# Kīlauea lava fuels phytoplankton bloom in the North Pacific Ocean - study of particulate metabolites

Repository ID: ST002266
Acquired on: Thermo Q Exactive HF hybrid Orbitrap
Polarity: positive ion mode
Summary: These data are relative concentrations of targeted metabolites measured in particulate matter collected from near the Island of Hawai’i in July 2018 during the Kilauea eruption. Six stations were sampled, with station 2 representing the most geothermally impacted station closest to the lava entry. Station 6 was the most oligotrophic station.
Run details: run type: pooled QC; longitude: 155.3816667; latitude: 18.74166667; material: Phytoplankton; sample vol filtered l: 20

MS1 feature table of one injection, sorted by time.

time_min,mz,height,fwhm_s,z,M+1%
14.28,536.1657,4.1e5,3,1,39
14.28,95.0496,4.1e4,5,-,-
14.28,519.1392,3.9e4,3,-,-
14.31,111.0206,3.5e5,6,-,-
14.32,114.5586,1.2e5,237,-,-
14.32,111.5221,3.5e4,6,-,-
14.33,94.5461,1.0e5,3,-,-
14.35,144.9709,5.1e4,3,-,-
14.35,144.9677,3.3e4,3,-,-
14.35,102.0410,3.3e4,6,-,-
14.37,95.0495,3.6e4,3,-,-
14.37,207.0176,4.2e4,217,-,-
14.37,218.1571,3.1e4,37,-,-
14.39,94.5463,7.9e4,8,-,-
14.39,105.0451,1.2e5,12,-,-
14.40,91.0296,1.3e5,6,-,-
14.40,698.4994,3.3e4,3,1,48
14.41,132.0557,3.7e4,216,-,-
14.42,559.5176,9.4e4,4,-,-
14.42,131.0350,3.7e4,3,-,-
14.43,582.5936,7.3e4,4,1,40
14.43,111.5220,3.3e4,4,-,-
14.44,560.5209,3.6e4,4,-,-
14.44,547.3997,4.6e4,3,1,40
14.45,111.0205,3.4e5,4,-,-
14.45,94.5466,7.7e4,7,-,-
14.46,222.6259,3.5e4,5,-,-
14.47,124.0413,3.2e4,8,-,-
14.48,95.0496,3.3e4,5,-,-
14.50,91.0296,1.4e5,6,-,-
14.51,105.0451,1.2e5,9,-,-
14.52,94.5463,8.9e4,6,-,-
14.52,144.9963,3.8e4,16,-,-
14.53,144.9706,6.3e4,13,-,-
14.56,565.5670,5.3e4,18,-,-
14.57,310.7596,3.2e4,70,-,-
14.57,91.0295,1.4e5,1,-,-
14.57,95.0609,7.5e4,308,-,-
14.57,186.1853,7.3e4,13,-,-
14.57,216.0936,6.5e4,2,-,-
14.57,196.0479,4.8e4,13,-,-
14.57,319.0537,4.6e4,8,-,-
14.57,228.1051,3.7e4,5,-,-
14.58,171.1491,8.4e5,15,1,9
14.58,111.0205,3.7e5,10,-,-
14.58,199.1805,1.4e5,18,1,10
14.58,215.0895,1.2e5,20,-,-
14.58,216.0959,9.1e4,5,-,-
14.58,187.1263,8.4e4,12,-,-
14.58,228.2322,8.2e4,8,-,-
14.58,95.0496,6.0e4,4,-,-
14.58,199.0536,5.8e4,18,-,-
14.58,188.5634,5.7e4,12,-,-
14.58,349.7890,4.2e4,144,-,-
14.58,160.0228,3.6e4,16,-,-
14.58,128.1071,4.0e4,12,-,-
14.59,198.1853,5.8e4,15,-,-
14.59,222.6265,4.2e4,7,-,-
14.59,182.0270,4.1e4,18,-,-
14.59,180.0729,3.8e4,5,-,-
14.59,291.8303,1.1e5,215,-,-
14.59,144.9955,4.1e4,4,-,-
14.62,216.0950,6.9e4,13,-,-
14.62,95.0496,5.9e4,3,-,-
14.63,91.0296,1.4e5,3,-,-
14.63,520.4365,6.6e4,3,1,40
14.64,144.9933,5.3e4,2,-,-
14.65,111.0205,3.3e5,2,-,-
14.66,222.6272,3.9e4,7,-,-
14.66,512.5041,7.8e4,6,-,-
14.67,111.0205,3.7e5,2,-,-
14.67,94.5470,5.7e4,2,-,-
14.70,105.0451,1.2e5,9,-,-
14.70,111.5222,3.5e4,12,-,-
14.70,131.0350,3.4e4,14,-,-
14.71,95.0495,4.9e4,2,-,-
14.71,324.7355,3.3e4,19,-,-
14.71,308.7624,4.8e4,114,-,-
14.71,351.7859,3.6e4,4,-,-
14.72,92.0374,4.5e5,437,-,-
14.72,216.0962,7.5e4,11,-,-
14.72,124.0412,3.1e4,4,-,-
14.73,293.8273,5.6e4,197,-,-
14.73,289.8332,9.0e4,222,-,-
14.74,610.1843,9.1e4,3,1,49
14.75,215.9832,7.4e4,217,-,-
14.75,109.0227,2.2e5,50,-,-
14.76,131.5336,3.8e5,553,-,-
14.76,535.8386,9.5e4,2,-,-
14.76,494.8117,5.4e4,2,-,-
14.77,111.0205,3.8e5,6,-,-
14.77,94.5459,9.4e4,7,-,-
14.78,124.0412,3.7e4,10,-,-
14.78,91.0296,1.4e5,9,-,-
14.78,587.5487,9.6e4,5,1,45
14.78,95.0495,4.2e4,2,-,-
14.78,111.5380,3.4e4,25,-,-
14.78,222.6283,3.3e4,2,-,-
14.79,610.6249,7.7e4,4,1,46
14.80,184.0302,6.3e4,344,-,-
